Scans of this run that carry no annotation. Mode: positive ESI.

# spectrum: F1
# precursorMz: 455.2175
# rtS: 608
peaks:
123.0402/1000
137.0551/296
181.0830/416
183.0598/282
193.0816/289
197.0769/321
209.0754/473
221.1129/365
223.0911/278
237.1080/302
255.1171/284
267.1176/275
453.2390/333
455.2205/258

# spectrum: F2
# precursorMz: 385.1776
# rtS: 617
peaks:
121.0606/182
123.0407/557
137.0550/263
179.0656/207
181.0806/305
183.0608/513
193.0823/174
197.0757/330
209.0749/151
223.0933/148
237.1079/295
251.1205/159
255.1168/1000
385.1736/171

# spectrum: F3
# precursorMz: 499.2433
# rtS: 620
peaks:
123.0404/1000
179.0656/275
181.0809/753
193.0816/453
195.0973/321
197.0772/364
209.0770/276
223.0921/334
235.1259/323
237.1073/402
251.1211/323
255.1181/502
295.1457/300
309.1637/347

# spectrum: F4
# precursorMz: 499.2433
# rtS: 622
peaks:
121.0601/259
123.0401/1000
123.0790/265
137.0555/416
181.0806/613
193.0804/266
195.0964/405
197.0761/400
209.0763/308
223.0910/283
235.1277/319
237.1060/581
255.1168/661
295.1481/264

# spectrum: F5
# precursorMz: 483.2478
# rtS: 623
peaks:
123.0394/1000
137.0576/368
177.0864/350
181.0815/715
193.0789/445
195.0970/349
209.0760/608
223.0908/495
237.1068/525
255.1176/346
295.1479/447
351.1739/354
481.2326/431
483.2475/346

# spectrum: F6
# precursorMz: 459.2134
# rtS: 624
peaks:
123.0402/1000
123.0778/226
137.0553/424
165.0507/288
179.0666/315
181.0818/484
183.0596/292
193.0802/314
195.0968/283
197.0750/340
211.0903/224
251.1204/201
255.1167/555
269.1323/370

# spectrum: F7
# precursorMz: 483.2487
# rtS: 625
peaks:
121.0603/379
123.0400/1000
137.0559/299
179.0676/312
181.0812/672
193.0809/417
209.0757/327
223.0909/382
237.1053/572
255.1176/283
267.1161/280
351.1738/284
481.2341/433
483.2427/410

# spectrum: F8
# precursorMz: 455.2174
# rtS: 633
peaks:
121.0614/231
123.0401/1000
137.0561/491
181.0815/524
183.0591/228
193.0813/304
197.0748/430
209.0758/625
237.1036/317
253.1037/313
255.1148/279
267.1159/396
325.1612/218
455.2203/258

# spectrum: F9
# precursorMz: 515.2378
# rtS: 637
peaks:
121.0608/331
123.0401/1000
137.0548/579
179.0654/333
181.0811/651
183.0599/314
195.0964/467
197.0761/715
209.0736/382
237.1065/408
251.1219/326
253.1021/279
255.1155/688
513.2585/311

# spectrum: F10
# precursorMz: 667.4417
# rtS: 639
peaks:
123.0398/99
137.0553/71
181.0811/89
195.0960/48
197.0746/70
209.0748/43
237.1070/45
255.1158/56
295.1475/46
329.1516/80
365.1919/50
367.1648/44
438.2822/52
667.4429/1000

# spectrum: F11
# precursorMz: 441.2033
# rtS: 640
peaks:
123.0399/1000
137.0553/549
179.0648/346
181.0811/612
193.0793/411
195.0961/471
197.0751/602
209.0756/609
211.0928/361
223.0925/369
235.1271/405
237.1080/598
251.1214/430
255.1179/463

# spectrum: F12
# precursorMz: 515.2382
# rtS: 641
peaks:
123.0398/1000
137.0546/290
181.0804/656
183.0600/244
193.0821/301
195.0961/271
197.0749/566
209.0774/439
237.1056/422
251.1240/206
253.1021/207
255.1156/452
267.1168/418
271.1075/208

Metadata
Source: Mus musculus
Acquired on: maXis
Preparation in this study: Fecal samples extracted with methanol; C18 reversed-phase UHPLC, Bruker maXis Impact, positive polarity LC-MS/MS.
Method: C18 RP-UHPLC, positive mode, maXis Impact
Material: feces
Extract: methanol
Study: SEED Mouse Fecal
